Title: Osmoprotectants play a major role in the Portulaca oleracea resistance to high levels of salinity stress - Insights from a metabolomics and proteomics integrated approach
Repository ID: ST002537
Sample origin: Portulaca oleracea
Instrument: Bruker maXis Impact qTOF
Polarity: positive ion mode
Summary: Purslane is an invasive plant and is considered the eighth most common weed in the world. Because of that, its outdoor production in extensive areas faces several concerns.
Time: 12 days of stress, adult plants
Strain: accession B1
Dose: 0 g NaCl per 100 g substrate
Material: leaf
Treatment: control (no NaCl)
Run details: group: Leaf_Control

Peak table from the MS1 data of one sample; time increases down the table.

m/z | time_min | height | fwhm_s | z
657.595 | 18.03 | 1.1e3 | 10 | -
984.210 | 18.04 | 1.1e3 | 34 | -
751.538 | 18.05 | 1.0e3 | 9 | 2
1013.229 | 18.05 | 8.0e2 | 12 | -
325.202 | 18.05 | 1.1e3 | 19 | -
839.105 | 18.05 | 9.8e2 | 9 | -
792.753 | 18.05 | 9.3e2 | 13 | -
926.167 | 18.05 | 8.8e2 | 12 | -
299.260 | 18.06 | 1.1e3 | 8 | -
522.600 | 18.06 | 9.5e2 | 32 | -
377.328 | 18.06 | 8.9e2 | 4 | -
838.789 | 18.07 | 1.6e3 | 26 | 1
986.916 | 18.07 | 1.0e3 | 22 | -
664.470 | 18.07 | 9.0e2 | 10 | -
929.840 | 18.07 | 8.2e2 | 7 | -
308.194 | 18.07 | 8.0e2 | 2 | -
310.914 | 18.08 | 1.9e3 | 20 | -
378.902 | 18.08 | 1.1e3 | 13 | -
505.855 | 18.08 | 9.0e2 | 5 | -
393.298 | 18.09 | 1.3e3 | 36 | -
523.866 | 18.09 | 9.4e2 | 10 | -
430.246 | 18.10 | 1.3e3 | 21 | -
705.641 | 18.10 | 1.4e3 | 24 | -
864.805 | 18.10 | 1.2e3 | 28 | -
430.915 | 18.10 | 8.2e2 | 8 | -
871.717 | 18.12 | 1.1e3 | 7 | -
811.678 | 18.13 | 1.8e3 | 12 | -
470.335 | 18.13 | 1.1e3 | 30 | -
795.703 | 18.13 | 8.3e2 | 11 | -
865.808 | 18.15 | 9.3e2 | 23 | -
712.555 | 18.15 | 8.8e2 | 5 | -
791.751 | 18.15 | 1.6e3 | 14 | -
549.409 | 18.15 | 1.2e3 | 24 | -
966.824 | 18.16 | 1.5e3 | 18 | -
700.513 | 18.16 | 8.3e2 | 4 | -
727.571 | 18.17 | 8.4e2 | 19 | -
970.773 | 18.18 | 1.1e3 | 24 | -
885.735 | 18.18 | 1.0e3 | 8 | -
430.914 | 18.19 | 9.4e2 | 9 | -
513.845 | 18.20 | 1.1e3 | 7 | -
710.597 | 18.20 | 8.9e2 | 16 | -
521.773 | 18.20 | 1.0e3 | 9 | -
987.921 | 18.20 | 9.9e2 | 17 | -
809.582 | 18.20 | 9.6e2 | 13 | -
379.014 | 18.20 | 9.5e2 | 8 | -
461.365 | 18.21 | 9.1e2 | 7 | -
704.638 | 18.22 | 2.1e3 | 17 | -
709.593 | 18.22 | 1.4e3 | 19 | -
816.928 | 18.22 | 8.3e2 | 8 | -
969.771 | 18.23 | 1.4e3 | 21 | -
410.388 | 18.25 | 1.1e3 | 49 | -
587.361 | 18.25 | 9.6e2 | 30 | -
986.749 | 18.26 | 1.5e3 | 17 | -
492.842 | 18.26 | 8.0e2 | 6 | -
987.750 | 18.29 | 8.7e2 | 14 | -
316.870 | 18.30 | 8.7e2 | 6 | -
711.552 | 18.32 | 8.8e2 | 16 | -
949.766 | 18.34 | 1.7e3 | 22 | 1
923.015 | 18.38 | 1.5e3 | 111 | -
404.823 | 18.38 | 8.8e2 | 24 | -
930.843 | 18.38 | 8.6e2 | 6 | -
473.830 | 18.39 | 1.1e3 | 8 | -
928.837 | 18.40 | 1.7e3 | 22 | -
300.845 | 18.42 | 8.4e2 | 16 | -
929.841 | 18.43 | 1.1e3 | 26 | -
300.896 | 18.45 | 1.9e3 | 23 | -
297.880 | 18.45 | 8.5e2 | 12 | -
430.247 | 18.46 | 8.7e2 | 8 | -
297.243 | 18.47 | 8.6e2 | 10 | -
316.870 | 18.48 | 9.9e2 | 14 | -
521.772 | 18.50 | 9.2e2 | 3 | -
306.854 | 18.50 | 2.0e3 | 28 | -
322.828 | 18.52 | 1.0e3 | 26 | -
485.812 | 18.52 | 1.0e3 | 6 | -
294.879 | 18.56 | 9.7e2 | 6 | -
426.806 | 18.57 | 8.4e2 | 5 | -
322.916 | 18.64 | 1.1e3 | 7 | -
499.828 | 18.64 | 8.4e2 | 3 | -
297.244 | 18.65 | 9.9e2 | 12 | -
634.839 | 18.65 | 8.6e2 | 5 | -
471.870 | 18.66 | 1.3e3 | 25 | -
473.829 | 18.66 | 8.0e2 | 9 | -
294.879 | 18.69 | 9.6e2 | 11 | -
344.230 | 18.71 | 1.2e3 | 35 | -
430.246 | 18.71 | 8.4e2 | 13 | -
1521.978 | 18.72 | 1.1e3 | 88 | -
469.801 | 18.74 | 1.1e3 | 16 | -
372.322 | 18.74 | 9.4e2 | 7 | -
513.844 | 18.75 | 1.3e3 | 29 | -
531.855 | 18.75 | 1.3e3 | 15 | -
490.810 | 18.75 | 1.2e3 | 6 | -
297.879 | 18.78 | 1.3e3 | 14 | -
487.813 | 18.78 | 1.2e3 | 6 | -
485.813 | 18.78 | 9.3e2 | 17 | -
524.866 | 18.78 | 8.6e2 | 4 | -
453.786 | 18.79 | 1.7e3 | 12 | -
503.822 | 18.79 | 9.5e2 | 9 | -
539.786 | 18.79 | 8.5e2 | 4 | -
371.230 | 18.80 | 9.6e2 | 11 | -
490.861 | 18.80 | 9.9e2 | 8 | -
623.035 | 18.82 | 8.5e2 | 11 | -
521.775 | 18.85 | 1.1e3 | 6 | -
372.321 | 18.87 | 9.0e2 | 10 | -
492.839 | 18.90 | 9.0e2 | 10 | -
316.869 | 18.91 | 8.3e2 | 4 | -
548.404 | 18.95 | 8.7e2 | 10 | -
477.825 | 18.95 | 8.9e2 | 6 | -
473.831 | 18.95 | 8.6e2 | 12 | -
558.251 | 18.98 | 9.6e2 | 26 | -
310.914 | 19.01 | 8.8e2 | 21 | -
299.259 | 19.01 | 8.5e2 | 7 | -
297.244 | 19.03 | 1.0e3 | 14 | -
548.403 | 19.05 | 1.0e3 | 9 | -
430.854 | 19.05 | 8.7e2 | 5 | -
477.826 | 19.06 | 1.1e3 | 4 | -
531.856 | 19.07 | 1.3e3 | 4 | -
453.786 | 19.07 | 9.8e2 | 4 | -
424.898 | 19.07 | 8.5e2 | 14 | -
586.361 | 19.12 | 1.3e3 | 28 | -
362.867 | 19.13 | 1.3e3 | 98 | -
371.229 | 19.13 | 8.1e2 | 21 | -
949.764 | 19.15 | 8.0e2 | 3 | -
322.916 | 19.15 | 1.2e3 | 7 | -
306.143 | 19.16 | 1.0e3 | 17 | -
492.840 | 19.17 | 9.1e2 | 15 | -
297.243 | 19.19 | 8.6e2 | 5 | -
482.407 | 19.20 | 1.1e3 | 17 | -
330.178 | 19.22 | 8.0e2 | 5 | -
419.318 | 19.23 | 8.0e2 | 3 | -
923.017 | 19.24 | 1.1e3 | 9 | -
362.927 | 19.24 | 1.0e3 | 24 | -
330.178 | 19.25 | 8.0e2 | 5 | -
616.258 | 19.27 | 9.9e2 | 7 | -
353.268 | 19.28 | 1.2e3 | 38 | -
725.568 | 19.29 | 8.4e2 | 8 | -
306.854 | 19.29 | 8.7e2 | 15 | -
345.136 | 19.30 | 1.2e3 | 10 | -
315.254 | 19.30 | 1.0e3 | 3 | -
297.880 | 19.31 | 9.8e2 | 27 | -
558.251 | 19.33 | 8.9e2 | 24 | -
299.259 | 19.34 | 8.0e2 | 17 | -
923.013 | 19.35 | 8.2e2 | 7 | -
294.880 | 19.38 | 1.2e3 | 38 | -
616.256 | 19.38 | 8.0e2 | 2 | -
949.767 | 19.39 | 9.3e2 | 8 | -
300.898 | 19.43 | 1.3e3 | 8 | -
1521.978 | 19.43 | 9.1e2 | 22 | -
339.346 | 19.44 | 9.1e2 | 7 | -
297.243 | 19.44 | 8.9e2 | 19 | -
482.409 | 19.46 | 8.8e2 | 6 | -
327.080 | 19.46 | 8.7e2 | 4 | -
923.015 | 19.49 | 8.8e2 | 3 | -
432.282 | 19.49 | 8.6e2 | 4 | -
448.352 | 19.49 | 8.3e2 | 4 | -
505.856 | 19.55 | 1.3e3 | 91 | -
490.862 | 19.55 | 9.2e2 | 7 | -
306.895 | 19.59 | 1.2e3 | 29 | -
586.362 | 19.59 | 1.0e3 | 29 | -
473.831 | 19.59 | 1.1e3 | 37 | -
418.883 | 19.59 | 9.7e2 | 4 | -
468.393 | 19.59 | 8.3e2 | 12 | -
616.257 | 19.61 | 8.2e2 | 12 | -
297.880 | 19.63 | 1.2e3 | 7 | -
300.897 | 19.63 | 1.1e3 | 30 | -
548.405 | 19.69 | 1.2e3 | 11 | -
294.879 | 19.69 | 1.2e3 | 14 | -
316.870 | 19.71 | 1.0e3 | 3 | -
306.143 | 19.72 | 1.1e3 | 21 | -
330.176 | 19.74 | 9.2e2 | 4 | -
306.897 | 19.75 | 8.5e2 | 6 | -
297.879 | 19.77 | 1.0e3 | 7 | -
558.251 | 19.78 | 1.1e3 | 30 | -
438.381 | 19.78 | 9.2e2 | 35 | -
468.391 | 19.78 | 9.0e2 | 8 | -
604.839 | 19.79 | 8.6e2 | 4 | -
839.104 | 19.84 | 8.2e2 | 3 | -
397.274 | 19.86 | 9.3e2 | 18 | -
810.086 | 19.86 | 8.5e2 | 4 | -
482.407 | 19.88 | 1.4e3 | 30 | -
345.138 | 19.88 | 1.1e3 | 9 | -
362.162 | 19.88 | 8.3e2 | 12 | -
616.257 | 19.88 | 8.1e2 | 10 | -
345.143 | 19.89 | 9.2e2 | 5 | -
424.364 | 19.89 | 8.2e2 | 4 | -
306.897 | 19.90 | 9.6e2 | 6 | -
372.889 | 19.91 | 8.0e2 | 6 | -
490.862 | 19.99 | 8.0e2 | 6 | -
315.254 | 20.02 | 8.5e2 | 3 | -
377.332 | 20.02 | 8.5e2 | 5 | -
345.136 | 20.04 | 8.6e2 | 2 | -
473.830 | 20.05 | 8.3e2 | 3 | -
344.230 | 20.06 | 1.3e3 | 13 | -
